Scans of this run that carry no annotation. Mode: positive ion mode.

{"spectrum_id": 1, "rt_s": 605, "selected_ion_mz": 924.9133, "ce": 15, "peaks": {"618.323": 38, "728.393": 41, "743.053": 32, "839.027": 38, "852.124": 28, "873.878": 33, "876.807": 38, "894.093": 36, "903.365": 100, "913.176": 42}}

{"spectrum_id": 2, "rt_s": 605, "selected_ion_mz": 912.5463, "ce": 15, "peaks": {"73.087": 36, "507.774": 54, "524.272": 39, "726.073": 31, "727.562": 41, "754.428": 100, "766.695": 51, "873.471": 35, "884.896": 32, "901.331": 58}}

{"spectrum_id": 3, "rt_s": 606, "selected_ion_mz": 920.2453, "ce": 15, "peaks": {"182.227": 85, "222.981": 84, "401.955": 52, "790.536": 44, "791.727": 83, "817.808": 91, "862.126": 45, "891.847": 100, "893.870": 78, "917.180": 78}}

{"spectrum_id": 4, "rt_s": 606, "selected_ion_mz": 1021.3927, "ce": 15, "peaks": {"509.671": 46, "821.377": 46, "846.812": 71, "865.566": 100, "897.455": 71, "931.379": 50, "968.927": 64, "1004.610": 47, "1004.957": 59, "1019.883": 53}}

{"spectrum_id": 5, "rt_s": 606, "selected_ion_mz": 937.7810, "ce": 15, "peaks": {"136.079": 65, "809.778": 65, "863.046": 100, "868.606": 98, "880.491": 85, "880.771": 73, "888.794": 79, "905.376": 65, "923.245": 62, "932.653": 72}}

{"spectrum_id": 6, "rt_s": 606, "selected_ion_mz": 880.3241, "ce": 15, "peaks": {"83.052": 100, "739.679": 32, "798.032": 20, "801.683": 20, "810.958": 33, "812.544": 24, "816.921": 30, "834.091": 49, "845.825": 26, "870.366": 43}}

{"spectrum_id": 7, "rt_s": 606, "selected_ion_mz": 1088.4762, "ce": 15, "peaks": {"60.084": 100, "675.079": 48, "748.998": 34, "870.205": 31, "968.421": 27, "969.099": 36, "986.049": 30, "1061.241": 28, "1074.941": 40, "1083.837": 31}}

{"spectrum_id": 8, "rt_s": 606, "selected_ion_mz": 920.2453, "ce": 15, "peaks": {"663.244": 65, "784.417": 84, "855.475": 73, "865.441": 55, "879.506": 55, "894.945": 100, "909.530": 85, "911.968": 61, "913.814": 55, "916.451": 78}}

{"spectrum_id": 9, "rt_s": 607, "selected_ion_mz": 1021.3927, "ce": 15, "peaks": {"895.907": 53, "915.714": 87, "929.482": 57, "959.042": 74, "981.670": 61, "1001.510": 100, "1015.298": 52, "1018.267": 51, "1018.942": 82, "1021.395": 72}}

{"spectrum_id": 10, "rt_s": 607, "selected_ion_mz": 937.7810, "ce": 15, "peaks": {"759.987": 73, "761.064": 42, "845.600": 100, "861.744": 33, "867.895": 37, "882.358": 42, "884.220": 41, "887.560": 41, "909.102": 40, "931.640": 50}}

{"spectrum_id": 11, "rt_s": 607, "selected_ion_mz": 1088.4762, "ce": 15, "peaks": {"651.433": 59, "843.225": 57, "918.298": 52, "950.172": 77, "981.981": 59, "1002.493": 45, "1040.137": 45, "1077.484": 60, "1082.226": 45, "1083.830": 100}}

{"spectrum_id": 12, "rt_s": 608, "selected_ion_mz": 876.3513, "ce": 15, "peaks": {"122.016": 84, "161.915": 59, "408.733": 93, "745.134": 63, "792.654": 69, "806.634": 100, "826.838": 76, "836.462": 74, "858.020": 90, "859.042": 58}}

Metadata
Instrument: Waters SYNAPT G2-S
